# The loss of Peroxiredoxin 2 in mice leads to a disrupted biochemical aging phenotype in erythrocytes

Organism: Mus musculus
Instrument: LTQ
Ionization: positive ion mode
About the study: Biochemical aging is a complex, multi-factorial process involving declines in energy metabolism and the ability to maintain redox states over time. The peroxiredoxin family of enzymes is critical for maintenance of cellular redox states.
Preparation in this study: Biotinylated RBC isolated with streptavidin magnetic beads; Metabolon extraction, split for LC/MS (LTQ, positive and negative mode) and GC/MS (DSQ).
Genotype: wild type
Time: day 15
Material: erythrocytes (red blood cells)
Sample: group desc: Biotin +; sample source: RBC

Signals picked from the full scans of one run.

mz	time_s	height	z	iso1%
334.3	378	2.1e4	-	-
203.0	378	7.9e4	-	-
246.1	378	7.6e4	1	27
245.1	378	4.0e4	-	-
255.1	378	3.7e4	-	-
213.1	378	3.4e4	-	-
215.1	378	3.0e4	-	-
288.1	378	2.9e4	-	-
289.1	378	2.5e4	-	-
296.0	378	2.4e4	-	-
221.1	378	2.4e4	-	-
230.1	378	2.3e4	-	-
274.1	378	2.3e4	-	-
243.1	378	2.3e4	-	-
321.8	378	2.1e4	-	-
292.1	378	2.0e4	-	-
453.2	378	1.5e4	-	-
523.2	378	1.0e4	-	-
389.0	378	9.9e3	-	-
202.0	379	7.3e4	-	-
229.1	379	5.2e4	-	-
237.1	379	2.3e4	-	-
428.0	379	2.0e4	-	-
234.1	379	7.2e4	-	-
192.0	379	3.7e4	-	-
244.1	379	2.2e4	-	-
327.4	379	2.1e4	-	-
266.2	379	2.1e4	-	-
578.1	379	1.8e4	-	-
276.1	379	1.4e4	-	-
372.4	379	1.3e4	-	-
404.6	379	1.2e4	-	-
185.1	379	8.5e4	-	-
279.1	379	6.2e4	-	-
193.2	379	4.1e4	-	-
256.2	379	3.7e4	-	-
386.3	379	2.1e4	-	-
415.8	379	1.7e4	-	-
342.0	379	1.4e4	-	-
172.1	380	8.9e4	-	-
325.3	380	5.0e4	-	-
400.6	380	2.9e4	-	-
287.1	380	2.6e4	-	-
348.8	380	2.1e4	1	25
388.1	380	1.3e4	-	-
358.1	380	1.2e4	-	-
343.9	380	1.1e4	-	-
285.1	380	3.2e4	-	-
390.4	380	2.7e4	-	-
311.1	380	2.0e4	-	-
286.1	381	2.7e4	-	-
290.1	381	1.8e4	-	-
303.0	381	1.4e4	-	-
388.5	381	1.4e4	-	-
321.2	381	1.3e4	-	-
414.4	381	1.3e4	-	-
336.9	381	8.8e4	-	-
171.2	381	6.1e4	-	-
336.3	381	4.4e4	-	-
225.0	381	2.7e4	-	-
134.2	381	2.7e4	-	-
231.1	381	2.7e4	-	-
252.1	381	2.2e4	-	-
363.8	381	2.0e4	-	-
318.0	381	1.9e4	-	-
312.1	381	1.8e4	-	-
305.0	381	1.5e4	-	-
334.1	381	1.0e4	-	-
184.1	381	7.4e4	-	-
124.1	381	7.3e4	-	-
136.2	381	6.6e4	-	-
162.1	381	3.1e4	-	-
282.1	381	2.1e4	-	-
332.1	381	1.7e4	-	-
377.0	381	1.2e4	-	-
436.1	381	1.0e4	-	-
170.1	382	5.0e4	-	-
468.9	382	2.1e4	-	-
310.1	382	1.6e4	-	-
807.3	382	1.4e4	-	-
432.9	382	1.4e4	-	-
104.2	382	4.4e4	-	-
257.1	382	2.8e4	-	-
259.2	382	2.7e4	-	-
807.8	382	1.5e4	-	-
326.3	382	1.4e4	-	-
373.2	383	1.4e4	-	-
387.3	383	1.2e4	-	-
328.2	383	1.1e4	-	-
210.9	383	3.9e4	-	-
295.1	383	3.1e4	-	-
363.3	383	2.3e4	-	-
160.1	383	2.3e4	-	-
415.4	383	1.4e4	-	-
541.4	383	9.9e3	-	-
336.7	383	6.6e4	-	-
526.2	383	5.7e4	-	-
806.8	383	4.0e4	-	-
299.1	383	3.2e4	-	-
803.8	383	1.6e4	-	-
340.4	383	1.4e4	-	-
378.3	383	1.3e4	-	-
528.2	383	1.2e4	-	-
329.6	384	3.7e4	-	-
253.2	384	1.7e4	-	-
390.1	384	1.3e4	-	-
411.2	384	8.4e4	-	-
393.0	384	1.5e4	-	-
322.6	384	1.4e4	-	-
228.1	385	2.5e4	-	-
258.0	385	2.2e4	-	-
370.4	385	1.5e4	-	-
365.0	385	1.1e4	-	-
482.8	386	2.5e4	-	-
311.9	386	1.6e4	-	-
425.2	386	1.1e4	-	-
363.8	386	2.7e4	-	-
496.9	386	1.4e4	1	24
332.5	386	1.1e4	-	-
259.8	387	4.8e4	-	-
806.5	387	3.0e4	-	-
254.2	387	2.0e4	-	-
125.2	388	1.5e4	-	-
214.1	388	2.4e4	-	-
142.2	388	1.9e4	-	-
384.2	388	1.3e4	-	-
390.4	388	1.1e4	-	-
606.9	388	1.1e4	-	-
805.6	389	4.9e4	-	-
375.4	389	1.7e4	-	-
389.4	390	1.0e4	-	-
411.9	390	3.1e4	-	-
308.2	390	1.1e4	-	-
383.1	391	1.0e4	-	-
806.0	392	1.8e4	-	-
123.1	392	7.8e4	-	-
147.1	393	8.9e4	-	-
259.2	393	2.7e4	-	-
383.4	394	1.2e4	-	-
805.6	395	3.0e4	-	-
127.2	395	8.1e4	-	-
129.2	395	6.5e4	-	-
131.1	395	5.4e4	-	-
145.1	395	5.2e4	-	-
130.2	395	5.2e4	-	-
116.1	395	5.1e4	-	-
115.2	395	4.7e4	-	-
143.2	395	4.2e4	-	-
146.2	395	3.5e4	-	-
159.1	395	3.2e4	-	-
138.2	395	3.1e4	-	-
117.1	395	3.1e4	-	-
156.2	395	3.1e4	-	-
126.2	395	3.0e4	-	-
113.2	395	2.9e4	-	-
144.2	395	2.9e4	-	-
120.2	395	2.8e4	-	-
132.2	395	2.7e4	-	-
158.2	395	2.3e4	-	-
140.2	395	2.2e4	-	-
118.2	395	2.1e4	-	-
112.2	395	1.2e4	-	-
276.0	395	1.2e4	-	-
110.1	395	9.9e3	-	-
410.7	396	4.0e4	-	-
393.4	397	1.0e4	-	-
128.2	397	2.9e4	-	-
106.2	397	1.9e4	-	-
804.4	397	1.8e4	-	-
409.7	397	1.5e4	-	-
806.6	397	1.4e4	1	25
122.2	397	1.4e4	-	-
263.0	397	1.0e4	-	-
411.7	397	4.0e4	-	-
408.9	399	1.3e4	-	-
806.2	399	2.0e4	-	-
806.8	400	1.5e4	1	36
105.1	402	4.5e4	-	-
126.2	402	3.2e4	-	-
805.1	405	2.4e4	1	67
329.2	405	1.0e4	-	-
209.2	406	3.5e4	-	-
126.1	406	2.9e4	-	-
410.5	407	1.8e4	-	-
412.2	408	1.3e4	-	-
272.9	409	1.1e4	-	-
419.1	410	1.0e4	-	-
411.0	411	2.1e4	-	-
371.1	414	1.4e4	-	-
411.0	419	2.4e4	-	-
148.1	420	7.5e4	-	-
354.2	420	2.0e4	-	-
411.9	424	2.0e4	-	-
411.3	425	2.6e4	-	-
805.5	428	1.1e4	-	-
411.6	430	2.1e4	-	-
394.5	435	6.9e4	-	-
410.5	440	1.1e4	-	-
148.1	440	6.8e4	-	-
394.5	445	6.8e4	-	-
